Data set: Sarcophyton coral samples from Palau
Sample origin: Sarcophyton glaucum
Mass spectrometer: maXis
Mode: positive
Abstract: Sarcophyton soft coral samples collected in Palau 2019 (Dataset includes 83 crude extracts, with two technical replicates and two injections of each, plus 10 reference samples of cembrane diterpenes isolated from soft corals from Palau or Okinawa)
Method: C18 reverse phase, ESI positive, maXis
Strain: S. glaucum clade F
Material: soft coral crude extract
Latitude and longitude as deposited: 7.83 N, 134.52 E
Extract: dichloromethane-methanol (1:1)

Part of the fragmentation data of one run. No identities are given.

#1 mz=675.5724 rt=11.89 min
25-100%: 147.0962,149.1114,161.1130,383.3606,384.3652,422.3019,614.5498
0-25%: 95.0582,109.0752,119.0600,133.0782,135.0945,137.1128,175.1286,189.1467,201.1462,203.1645,215.1628,217.1784,229.1830,243.1965,257.2124,293.1992,301.2739,358.3007,385.3700,423.3044,615.5464

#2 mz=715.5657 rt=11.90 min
25-100%: 315.1830,715.5661
0-25%: 95.0589,97.0738,161.1116,175.1277,203.1626,255.1990,259.2233,263.1881,291.1837,297.2482,309.1992,311.2625,316.1870,325.2647,331.1781,332.1888,333.1940,334.2005,369.3463,370.3484,697.5519,698.5610,712.5473,712.5876,713.3558,713.5435

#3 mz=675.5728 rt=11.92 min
25-100%: 161.1121,383.3607,384.3633,422.3026,614.5475
0-25%: 95.0591,109.0763,121.0767,123.0923,133.0785,135.0939,147.0945,149.1105,163.1271,175.1295,189.1439,203.1631,217.1797,229.1803,243.1967,257.2116,273.2448,293.1984,301.2769,358.3003,360.3172,423.3031,615.5494

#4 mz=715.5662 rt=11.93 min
25-100%: 315.1827,715.5670
0-25%: 97.0747,121.0770,123.0906,135.0925,147.0935,149.1127,187.1289,201.1456,255.1953,263.1909,273.1707,291.1834,309.1946,316.1870,331.1795,332.1829,333.1954,334.1974,369.3445,410.3804,697.5590,698.5560,699.5682,712.5889,713.5496,713.6360

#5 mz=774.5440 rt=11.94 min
25-100%: 120.9424,163.9888,633.5154,731.5031,732.5060,774.5490
0-25%: 107.0621,145.9777,149.1092,184.0533,203.1629,255.2012,307.2912,347.2532,365.2612,371.2444,445.2711,463.2189,611.5391,612.5477,634.5240,635.5337,733.5164,741.5717,771.5976,771.6757,772.5886,772.6168

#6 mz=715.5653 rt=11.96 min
25-100%: 315.1829,715.5659
0-25%: 97.0742,111.0884,147.0948,161.1107,245.1760,255.1976,291.1824,309.1937,311.2588,316.1848,325.2674,331.1794,332.1833,333.1949,334.1962,369.3503,409.3797,647.5572,655.5785,697.5538,698.5574,699.5601,700.5666,712.5781,713.4263,713.5512

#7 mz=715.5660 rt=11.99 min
25-100%: 315.1818,715.5657
0-25%: 95.0590,97.0753,161.1115,203.1638,255.1956,291.1840,297.2493,309.1944,311.2629,316.1855,331.1792,332.1830,333.1617,333.1954,334.1964,335.2048,349.1975,369.3443,409.3752,651.5381,697.5507,698.5613,699.5726,712.5605,713.5530,713.6376

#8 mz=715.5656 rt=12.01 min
25-100%: 315.1832,715.5663
0-25%: 95.0597,109.0767,133.0809,135.0930,147.0954,149.1106,161.1102,175.1305,177.1066,201.1460,215.1692,291.1858,309.1963,311.2632,316.1866,317.1881,331.1764,333.1954,334.2034,349.1935,369.3422,697.5539,698.5577,699.5653,712.5454,713.5539

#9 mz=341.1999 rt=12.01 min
25-100%: 341.2006
0-25%: 209.0577,339.1837,339.3380

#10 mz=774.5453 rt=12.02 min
25-100%: 120.9418,163.9876,633.5198,731.5031,732.5061,774.5455
0-25%: 97.0381,145.9768,164.9930,184.0540,226.9363,255.2030,307.2888,347.2505,363.2095,365.2589,387.2462,389.2651,445.2600,463.2140,611.5401,612.5291,634.5266,651.5369,733.4955,771.6210,772.5322,772.5803

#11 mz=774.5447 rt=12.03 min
25-100%: 163.9878,633.5260,731.5001,732.5024,774.5449
0-25%: 95.0583,107.0601,120.9408,145.9785,157.0793,184.0544,203.1617,228.1836,307.2894,414.2733,427.2471,445.2649,463.2179,464.2190,611.5415,612.5436,634.5268,635.5277,651.5373,733.5050,771.6197,772.5694,772.6325

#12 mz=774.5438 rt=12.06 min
25-100%: 120.9413,163.9889,633.5228,731.4999,732.5065,774.5434
0-25%: 81.0423,135.0920,145.9759,161.1144,176.9725,184.0547,307.2886,308.2902,414.2685,445.2672,463.2171,464.2100,481.2288,611.5385,612.5424,634.5295,635.5239,651.5305,733.5083,771.6223,772.5943,772.6498

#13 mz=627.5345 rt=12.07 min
25-100%: 627.5331
0-25%: 84.9966,90.9489,135.0959,158.9415,216.9061,219.2008,223.0499,226.9342,229.2005,243.1968,306.3020,311.2174,325.1982,341.2000,355.0652,357.1898,367.2376,377.1792,599.5428,606.6179,607.6232,608.6230,624.0330,624.6216,625.0438,625.2968,625.4324

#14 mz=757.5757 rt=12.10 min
25-100%: 349.1907,757.5770
0-25%: 97.0740,107.0585,161.1107,311.2665,350.1945,351.1963,361.2654,362.2699,383.3610,387.2457,409.3760,647.4465,755.6060

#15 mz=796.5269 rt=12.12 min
25-100%: 796.5265
0-25%: 124.9128,124.9757,167.9589,184.0551,185.0585,185.9725,226.0054,226.9360,349.2022,371.2475,387.2350,735.5224,753.4794,754.4839,755.4917,792.6580,793.6945,794.6024,794.6707

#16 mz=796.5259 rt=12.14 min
25-100%: 796.5255
0-25%: 124.9132,124.9766,128.1204,167.9601,184.0551,185.0599,185.9718,226.0059,349.1990,350.2056,371.2500,383.3612,387.2488,596.5492,735.5276,736.5339,737.5394,738.5566,753.4797,754.4826,755.4889,793.6531,794.6002,794.6654

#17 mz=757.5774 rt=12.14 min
25-100%: 349.1906,757.5773
0-25%: 129.9805,147.9923,184.0546,204.1653,295.3109,308.2945,350.1936,351.1969,361.2665,362.2694,363.2714,377.2247,392.2843,393.2894,394.2935,613.5462,689.4964,690.5054,755.5923

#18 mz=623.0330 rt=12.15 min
25-100%: 477.9839,540.0038,623.0311
0-25%: 269.9232,289.9325,290.9181,331.9432,351.9525,393.9651,413.9696,415.9667,455.9841,457.9807,475.9906,541.0059,558.0142,559.0155,606.6204

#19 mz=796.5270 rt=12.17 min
25-100%: 184.0547,796.5261
0-25%: 124.9124,124.9762,167.9592,185.0583,185.9724,226.0090,226.9355,349.2045,753.4830,754.4886,793.6591,794.6119,794.6696

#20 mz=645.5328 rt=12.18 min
25-100%: 264.2556,280.2517,502.4952,503.4984,520.5052,521.5090
0-25%: 83.0570,95.0582,97.0732,107.0605,121.0762,126.0092,135.0944,247.2283,256.2487,262.2392,263.2440,265.2586,281.2560,428.3687,500.4783,501.4847,504.5034,518.4914,519.4927,522.5128,627.5236

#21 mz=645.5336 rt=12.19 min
25-100%: 264.2563,280.2514,500.4802,502.4952,503.4985,520.5065,521.5106
0-25%: 93.0417,95.0581,97.0732,109.0752,111.0910,121.0760,126.0070,135.0933,256.2507,262.2402,263.2440,265.2578,281.2553,428.3688,501.4851,504.5062,518.4918,519.4941,522.5167,627.5219,628.5271

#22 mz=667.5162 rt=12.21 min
25-100%: 147.9919,542.4881,543.4921,560.4999,561.5031,667.5150
0-25%: 90.9478,129.9798,148.9965,158.9444,200.9356,226.9369,362.9164,502.4962,540.4741,541.4805,544.4980,558.4844,559.4921,562.5035,622.0288,665.4988

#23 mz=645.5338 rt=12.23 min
25-100%: 264.2560,280.2511,500.4799,502.4949,503.4992,518.4905,520.5065,521.5098
0-25%: 81.0405,83.0561,107.0602,111.0914,121.0770,126.0072,135.0945,256.2502,262.2405,263.2462,265.2588,281.2559,282.2657,327.2185,501.4828,504.5030,519.4937,522.5172,627.5236,628.5262

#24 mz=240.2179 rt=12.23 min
25-100%: 198.2043
0-25%: 69.0392,81.0408,83.0558,86.0684,90.9477,107.0623,128.1207,140.0887,196.1857,199.2062,240.2168

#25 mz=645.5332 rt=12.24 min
25-100%: 264.2559,280.2516,500.4799,502.4953,503.4991,518.4906,520.5054,521.5095
0-25%: 79.0252,83.0566,95.0576,97.0738,109.0763,121.0770,126.0073,135.0946,247.2286,256.2501,262.2398,263.2431,265.2588,281.2537,282.2653,501.4847,504.5018,519.4925,522.5156,627.5226

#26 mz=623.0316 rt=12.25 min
25-100%: 477.9859,540.0040,623.0316
0-25%: 287.9357,289.9319,331.9441,351.9519,393.9648,413.9709,415.9667,455.9826,457.9786,475.9904,478.9879,541.0067,558.0164

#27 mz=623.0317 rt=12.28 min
25-100%: 477.9855,540.0037,558.0142,623.0313
0-25%: 289.9304,331.9460,351.9514,393.9632,413.9697,415.9674,455.9825,457.9791,475.9889,478.9834,541.0068

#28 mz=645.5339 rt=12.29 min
25-100%: 262.2410,264.2556,280.2518,500.4784,502.4952,503.4986,518.4916,520.5063,521.5093
0-25%: 79.0267,109.0762,121.0754,135.0935,256.2493,263.2418,265.2595,281.2552,325.2022,326.2086,327.2234,341.1992,343.2150,501.4861,504.5007,519.4940,522.5138,627.5218,644.0075

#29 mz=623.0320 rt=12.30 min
25-100%: 477.9863,540.0049,558.0149,623.0320
0-25%: 125.9680,269.9249,287.9357,289.9327,331.9449,351.9521,353.9472,393.9639,413.9713,415.9663,455.9831,457.9793,475.9906,541.0077

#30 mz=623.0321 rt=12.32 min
25-100%: 477.9865,540.0042,558.0153,623.0322
0-25%: 289.9326,290.9168,331.9441,333.9417,351.9510,353.9473,393.9651,395.9608,413.9716,415.9680,455.9834,457.9788,475.9908,541.0076

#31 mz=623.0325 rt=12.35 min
25-100%: 477.9853,540.0040,558.0156,623.0321
0-25%: 269.9249,289.9329,290.9158,331.9442,333.9391,351.9510,353.9471,393.9648,413.9716,415.9675,455.9840,457.9798,475.9905,478.9834,541.0063

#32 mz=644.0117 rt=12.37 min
25-100%: 264.2564,325.2034,326.2079,327.2191,339.1863,341.1995,343.2143,500.4754,502.4936,518.4918,520.5059,644.0128
0-25%: 107.0637,214.9009,232.9129,248.8898,250.9237,262.2396,280.2538,318.8689,328.2233,340.1895,342.2039,405.1936,501.4857,503.4999,519.4960,521.5112

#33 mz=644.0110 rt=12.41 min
25-100%: 325.2041,327.2198,339.1851,341.1990,343.2138,644.0088
0-25%: 214.9023,248.8865,250.9239,262.2401,264.2606,265.2611,266.9020,280.2553,290.9092,326.2111,328.2268,329.2386,339.1499,340.1892,342.2006,344.2150,500.4839,502.4964,518.4949,519.4872,520.5082,521.5225

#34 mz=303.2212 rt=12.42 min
25-100%: 81.0404,93.0424,95.0583,105.0431,107.0596,109.0751,119.0610,121.0768,123.0567,133.0780,135.0574,135.0940,143.0624,145.0782,147.0953,149.1104,157.0807,159.0948,161.1118,163.0928,173.1132,187.1290,191.1256
0-25%: 91.0264,109.0376,131.0616,137.0735,163.1283

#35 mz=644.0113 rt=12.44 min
25-100%: 325.2031,644.0081
0-25%: 214.9059,232.9172,248.8891,264.2547,266.8933,280.2545,326.2060,327.2200,328.2238,339.1840,340.1906,341.1985,342.2082,343.2154,344.2239,345.2322,354.8870,500.4820,502.4936,518.4898,520.5085,521.5198

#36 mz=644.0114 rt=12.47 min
25-100%: 325.2037,341.1990,644.0104
0-25%: 230.8768,326.2087,327.2195,328.2253,339.1834,340.1880,342.2008,343.2146,344.2179,502.4960,520.5016,602.0284

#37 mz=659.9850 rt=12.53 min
25-100%: 339.1833,341.1999,343.2151,355.1805,357.1955
0-25%: 202.8556,214.8996,248.8920,297.1368,322.6960,325.2038,326.2063,327.2179,337.1717,339.1489,340.1887,342.2036,344.2214,345.2218,353.1669,353.1979,354.1964,356.1862,358.2059,387.1841,405.1903,622.0465,623.0275
